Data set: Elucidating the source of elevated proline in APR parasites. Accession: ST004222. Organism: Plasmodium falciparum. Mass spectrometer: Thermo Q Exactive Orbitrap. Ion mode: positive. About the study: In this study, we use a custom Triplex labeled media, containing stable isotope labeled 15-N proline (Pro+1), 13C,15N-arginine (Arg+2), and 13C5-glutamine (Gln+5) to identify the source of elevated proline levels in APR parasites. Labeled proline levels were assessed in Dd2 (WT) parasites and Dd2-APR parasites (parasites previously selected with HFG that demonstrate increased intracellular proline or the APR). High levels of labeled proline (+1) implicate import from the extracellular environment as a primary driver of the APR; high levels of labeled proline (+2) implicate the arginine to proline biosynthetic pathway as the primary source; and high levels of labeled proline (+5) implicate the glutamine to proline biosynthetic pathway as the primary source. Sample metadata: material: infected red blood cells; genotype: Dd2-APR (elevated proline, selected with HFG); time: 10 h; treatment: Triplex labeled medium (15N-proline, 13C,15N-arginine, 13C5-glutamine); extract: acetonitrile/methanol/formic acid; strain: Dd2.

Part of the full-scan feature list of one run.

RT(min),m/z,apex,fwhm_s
0.33,116.906,1.8e6,2
0.37,100.076,2.0e7,1
0.37,214.007,1.8e6,2
0.37,214.079,1.5e6,1
0.37,198.186,1.5e7,410
0.37,196.170,1.3e7,70
0.37,118.065,9.0e6,1
0.37,74.096,4.6e6,1
0.37,210.059,1.8e6,2
0.37,194.154,1.7e6,67
0.38,182.986,3.4e6,4
0.39,100.076,1.5e7,2
0.42,100.076,1.4e7,3
0.48,100.076,1.4e7,2
0.53,100.076,1.3e7,4
0.56,100.076,1.2e7,1
0.60,100.076,1.2e7,4
0.66,100.076,1.2e7,4
0.85,100.076,1.2e7,5
1.02,100.076,1.2e7,4
1.07,100.076,1.1e7,3
1.08,355.064,6.3e6,7
1.13,100.076,1.1e7,4
1.17,100.076,1.2e7,5
1.21,124.087,9.8e6,70
1.25,100.076,1.2e7,4
1.35,100.076,1.1e7,4
1.37,100.076,1.1e7,5
1.50,662.573,9.4e6,4
1.50,603.536,7.0e6,5
1.50,686.573,6.8e6,5
1.50,643.529,5.0e6,5
1.50,688.588,4.8e6,5
1.50,663.455,4.3e6,4
1.50,684.557,3.2e6,5
1.50,605.552,2.8e6,5
1.50,645.545,2.4e6,5
1.51,339.290,3.2e7,4
1.51,638.573,2.5e7,4
1.51,636.557,2.5e7,4
1.51,660.557,1.7e7,4
1.51,634.542,1.7e7,5
1.51,313.274,1.6e7,5
1.51,612.557,1.3e7,4
1.51,610.542,1.1e7,4
1.51,341.306,9.2e6,4
1.51,337.274,8.5e6,5
1.51,640.588,7.3e6,4
1.51,658.542,7.0e6,4
1.51,577.520,5.4e6,4
1.51,601.520,3.9e6,5
1.51,619.531,3.2e6,4
1.51,641.514,3.2e6,7
1.51,575.504,2.6e6,5
1.51,618.518,2.3e6,7
1.51,621.547,1.7e6,4
1.52,617.514,5.6e6,8
1.52,632.526,5.4e6,5
1.52,621.312,4.6e6,3
1.52,608.526,4.3e6,5
1.52,615.498,2.4e6,7
1.52,664.458,2.0e6,4
1.52,335.259,1.8e6,5
1.52,620.534,1.5e6,4
1.53,70.810,2.4e6,2
1.54,637.306,6.0e7,5
1.54,654.333,3.4e7,6
1.54,371.102,2.8e6,5
1.54,70.810,2.6e6,2
1.55,391.285,1.1e7,6
1.56,124.087,7.2e6,2
1.57,392.288,3.1e6,6
1.57,531.275,1.8e6,5
1.57,149.024,1.1e7,6
1.57,279.160,2.5e6,6
1.61,163.076,4.1e6,3
1.62,124.087,8.1e6,13
1.65,447.384,2.3e7,4
1.65,463.379,4.9e6,8
1.65,610.542,8.0e6,4
1.65,638.573,1.3e7,4
1.65,383.331,1.1e7,8
1.65,612.557,1.1e7,4
1.65,385.347,6.6e6,4
1.65,429.374,4.2e6,3
1.65,603.536,3.8e6,3
1.65,575.504,2.0e6,4
1.65,605.552,2.0e6,3
1.66,339.290,2.2e7,3
1.66,313.274,1.4e7,3
1.66,341.306,5.7e6,3
1.66,577.520,5.2e6,3
1.66,367.337,4.2e6,5
1.67,640.588,3.8e6,4
1.67,369.352,6.2e7,3
1.67,223.989,1.6e6,4
1.68,453.262,1.9e6,4
1.68,399.327,1.5e6,3
1.69,462.203,1.7e6,4
1.70,119.086,4.9e6,4
1.70,203.092,2.8e6,5
1.70,157.050,2.6e6,5
1.70,277.129,2.5e6,5
1.72,648.630,1.1e7,3
1.72,630.620,1.0e7,3
1.72,670.612,2.4e6,3
1.73,646.615,8.0e6,3
1.73,628.604,7.6e6,3
1.73,668.596,2.0e6,3
1.74,620.599,2.9e6,3
1.74,602.588,2.7e6,3
1.75,401.342,2.6e7,2
1.75,508.209,2.0e6,4
1.75,432.193,1.6e6,4
1.75,641.262,2.7e6,4
1.76,611.251,2.4e6,6
1.76,564.536,2.4e6,2
1.76,566.552,2.1e6,2
1.76,269.129,2.1e6,7
1.77,546.525,3.0e6,2
1.77,558.487,2.1e6,2
1.77,119.086,2.9e7,1
1.77,520.510,2.0e7,3
1.77,538.520,1.2e7,2
1.77,518.494,8.1e6,3
1.77,536.505,5.3e6,3
1.77,560.502,4.9e6,2
1.77,264.269,1.8e6,3
1.78,399.251,3.1e6,3
1.78,506.494,2.4e6,3
1.79,460.270,1.5e6,4
1.79,295.118,2.5e6,3
1.79,119.086,4.1e7,2
1.79,432.239,3.3e7,3
1.79,281.139,9.8e6,3
1.79,135.081,8.0e6,3
1.79,397.202,2.8e6,3
1.79,510.489,2.1e6,3
1.79,107.086,1.9e6,3
1.79,133.065,1.6e6,4
1.80,415.212,2.0e8,3
1.80,437.194,1.1e7,4
1.80,120.089,4.1e6,3
1.80,492.478,4.0e6,3
1.81,338.342,2.2e7,3
1.81,387.194,2.1e7,3
1.81,409.176,2.2e6,2
1.82,478.198,2.1e6,4
1.83,310.311,1.8e6,3
1.86,455.172,9.0e6,3
1.86,565.568,6.9e6,3
1.87,158.154,8.5e6,2
1.87,312.327,1.7e6,2
1.88,537.536,1.2e7,2
1.88,509.505,2.4e6,3
1.89,355.064,2.1e7,3
1.89,328.322,4.3e7,3
1.89,326.306,2.4e7,3
1.89,300.290,1.9e7,3
1.89,255.113,4.8e6,3
1.89,315.134,4.2e6,3
1.89,401.342,3.4e6,3
1.89,314.306,2.9e6,3
1.89,348.290,2.8e6,3
1.89,211.170,2.7e6,3
1.89,193.159,2.7e6,3
1.89,495.192,2.5e6,3
1.89,175.149,1.7e6,3
1.89,375.156,1.7e6,3
1.89,345.145,1.6e6,3
1.89,367.337,1.5e6,3
1.90,228.196,1.7e7,3
1.90,244.191,2.2e6,3
1.90,324.290,2.1e6,3
1.90,226.181,8.0e6,3
1.91,301.119,7.4e6,3
1.91,385.347,3.1e6,3
1.91,224.092,2.0e6,3
1.91,118.065,3.6e6,7
1.91,369.352,3.4e6,5
1.91,198.077,2.2e6,5
1.91,627.536,1.8e6,3
1.91,603.536,1.6e7,3
1.91,601.520,9.0e6,3
1.91,599.505,4.3e6,4
1.91,605.552,4.0e6,3
1.91,575.505,3.4e6,4
1.91,625.520,3.2e6,3
1.91,339.290,2.4e6,4
1.91,313.274,2.1e6,3
1.92,577.520,6.1e6,4
1.92,141.001,3.5e6,7
1.92,214.090,3.4e7,7
1.92,158.027,9.4e6,7
2.07,100.076,1.0e7,2
2.13,100.076,1.0e7,2
2.21,100.076,9.3e6,1
2.24,124.087,1.3e7,41
2.25,301.119,2.3e6,7
2.26,228.196,7.6e6,2
2.26,328.321,5.1e6,2
2.26,326.306,2.8e6,2
2.27,300.290,3.6e6,2
2.28,226.180,3.4e6,3
2.38,100.076,1.0e7,5
2.43,100.076,1.0e7,5
2.46,650.138,3.0e6,20
2.46,666.133,2.7e6,22
2.47,462.350,2.0e6,1
2.51,100.076,1.0e7,27
2.64,124.087,8.0e6,3
2.67,669.181,3.2e7,21
2.67,616.178,1.5e8,17
2.67,652.155,1.5e7,20
2.67,614.182,9.4e6,16
2.68,651.145,4.1e6,26
2.70,670.184,1.3e7,21
2.70,671.178,1.1e7,21
2.70,667.185,2.3e6,20
2.70,657.205,2.2e6,17
2.71,665.170,1.7e6,12
2.71,655.157,1.7e6,21
2.73,124.087,7.8e6,3
2.76,700.139,1.9e6,16
2.76,684.144,1.8e6,15
2.81,668.149,4.3e6,27
2.84,124.087,8.6e6,9
2.92,632.172,7.6e6,31
2.92,650.138,4.8e6,10
2.92,631.164,2.3e6,20
2.92,685.176,1.6e6,14
2.92,703.141,1.8e6,11
2.94,667.141,6.7e6,18
2.94,669.136,1.7e6,14
3.00,120.045,3.0e6,12
3.00,267.098,2.1e6,11
3.01,666.133,6.1e6,9
3.01,144.982,2.0e6,1
3.03,192.052,6.9e6,12
3.06,100.076,1.0e7,3
3.10,100.076,9.9e6,3
3.11,124.087,9.1e6,20
3.15,100.076,1.0e7,4
3.15,139.988,2.0e6,19
3.21,100.076,9.4e6,1
3.24,347.124,1.9e6,21
3.29,462.351,1.6e6,1
3.43,355.064,4.1e6,19
3.45,678.178,2.6e6,11
3.45,100.076,9.7e6,1
3.46,462.351,2.0e6,1
3.57,100.076,9.6e6,1
3.57,462.351,2.0e6,1
3.59,123.056,1.4e7,5
3.61,124.040,4.5e6,10
3.64,123.056,1.6e7,10
3.64,100.076,1.0e7,1
3.66,100.076,1.0e7,3
3.66,664.199,5.1e6,11
3.68,462.350,3.1e6,1
3.69,124.087,8.2e6,32
3.69,665.202,2.1e6,11
3.77,100.076,9.9e6,3
3.77,618.157,3.6e6,12
3.77,654.133,2.2e6,12
3.80,194.068,1.8e6,19
3.93,100.076,1.0e7,9
4.05,100.076,1.1e7,6
4.05,650.183,2.1e6,9
4.11,130.159,1.9e6,6
4.15,130.159,2.3e6,2
4.15,195.123,1.8e6,15
4.15,100.076,1.1e7,3
4.19,100.076,1.0e7,1
4.24,110.020,2.3e6,7
4.29,153.041,5.7e6,14
4.29,130.159,4.8e6,9
4.37,100.076,1.1e7,14
4.37,140.107,1.6e6,39
4.41,139.050,2.1e6,10
4.41,130.050,1.7e6,3
4.44,118.065,3.1e6,20
4.48,130.050,2.6e6,7
4.49,135.067,2.0e6,11
4.51,616.178,4.5e6,24
4.52,617.181,1.8e6,24
4.57,98.512,2.9e6,8
4.57,172.957,1.9e6,8
4.58,110.020,5.0e6,7
4.59,186.222,3.8e6,6
4.60,168.066,1.8e6,9
4.62,100.076,1.0e7,3
4.62,150.055,3.2e6,9
4.62,239.149,2.8e6,11
4.65,130.159,1.0e7,9
4.65,164.057,2.2e6,9
4.67,144.982,4.3e6,33
4.76,137.046,1.4e8,9
4.76,146.981,1.8e6,30
4.76,138.043,1.8e6,6
4.78,339.290,4.9e6,4
4.78,591.536,3.6e6,4
4.78,651.536,3.1e6,5
4.78,563.504,1.8e6,5
4.78,313.274,1.6e6,3
4.79,603.535,6.4e7,4
4.79,577.520,5.1e7,4
4.79,601.520,3.6e7,3
4.79,575.504,2.2e7,4
4.79,605.551,2.2e7,4
4.79,599.504,1.6e7,4
4.79,625.520,9.6e6,5
4.79,573.489,7.0e6,3
4.79,627.536,6.1e6,5
4.79,597.489,3.7e6,4
4.79,589.520,3.3e6,3
4.79,623.504,2.8e6,4
4.79,549.489,2.5e6,3
4.79,337.274,1.8e6,3
4.79,653.551,2.3e6,6
4.79,629.551,1.6e6,6
4.79,749.534,1.5e6,4
4.80,118.065,2.6e6,5
4.81,104.107,1.6e6,12
4.84,98.512,2.3e6,6
4.85,110.020,2.7e6,3
4.86,669.181,7.2e6,6
4.86,652.155,2.9e6,6
4.88,616.177,4.1e7,8
4.88,614.182,2.5e6,9
4.92,124.087,2.4e6,16
4.94,216.086,2.0e6,66
4.97,214.090,4.5e7,65
4.97,158.027,1.3e7,61
4.97,141.001,4.8e6,62
4.98,118.065,4.1e6,27
5.02,215.093,4.8e6,65
5.03,283.176,2.0e6,10
5.05,100.076,1.2e7,8
5.11,182.986,3.8e6,2
5.11,110.020,2.8e6,1
5.11,172.957,1.8e6,1
5.11,141.959,1.8e6,2
5.11,98.512,1.6e6,2
5.16,100.076,1.2e7,3
5.18,124.087,2.1e6,11
5.19,674.136,2.3e6,22
5.23,182.986,4.0e6,8
5.23,110.020,2.5e6,5
5.23,141.959,1.8e6,8
5.23,98.512,1.7e6,5
5.25,100.076,1.2e7,2
5.36,752.560,6.2e6,4
5.36,152.057,5.9e6,5
5.36,750.544,3.7e6,4
5.36,174.039,2.7e6,7
5.36,124.087,1.7e6,3
5.38,244.080,2.0e6,11
5.39,724.529,3.6e6,4
5.40,110.020,3.8e6,1
5.40,98.512,2.3e6,1
5.40,100.076,1.1e7,2
5.41,768.554,5.3e6,5
5.42,766.539,7.1e6,5
5.42,764.524,3.5e6,4
5.42,384.116,2.3e6,11
5.44,740.523,9.0e6,6
5.44,738.508,4.5e6,5
5.45,182.986,3.0e6,1
5.45,110.020,2.6e6,1
5.45,98.512,1.6e6,1
5.47,110.020,2.1e6,2
5.47,744.554,1.5e7,4
5.47,742.539,1.1e7,5
5.47,746.569,6.0e6,5
5.49,360.363,2.8e6,6
5.51,718.539,2.3e7,6
5.51,716.523,1.6e7,6
5.52,714.508,7.7e6,6
5.52,110.020,2.0e6,3
5.53,704.524,1.8e6,6
5.55,332.332,5.1e7,6
5.55,690.508,3.6e6,6
5.57,339.290,2.0e6,5
5.58,270.316,1.6e6,7
5.58,110.020,2.9e6,1
5.58,98.512,1.8e6,1
5.59,304.300,5.2e7,5
5.62,110.020,1.8e6,2
5.63,100.076,1.2e7,2
5.64,618.184,2.0e6,14
5.64,732.555,1.9e6,4
5.66,300.290,5.7e6,6
5.66,616.178,2.2e7,13
5.70,228.269,6.9e6,5
5.70,358.368,5.8e6,6
5.70,130.159,2.1e6,2
5.72,130.159,3.1e6,1
5.73,100.076,1.2e7,8
5.73,118.065,2.4e6,4
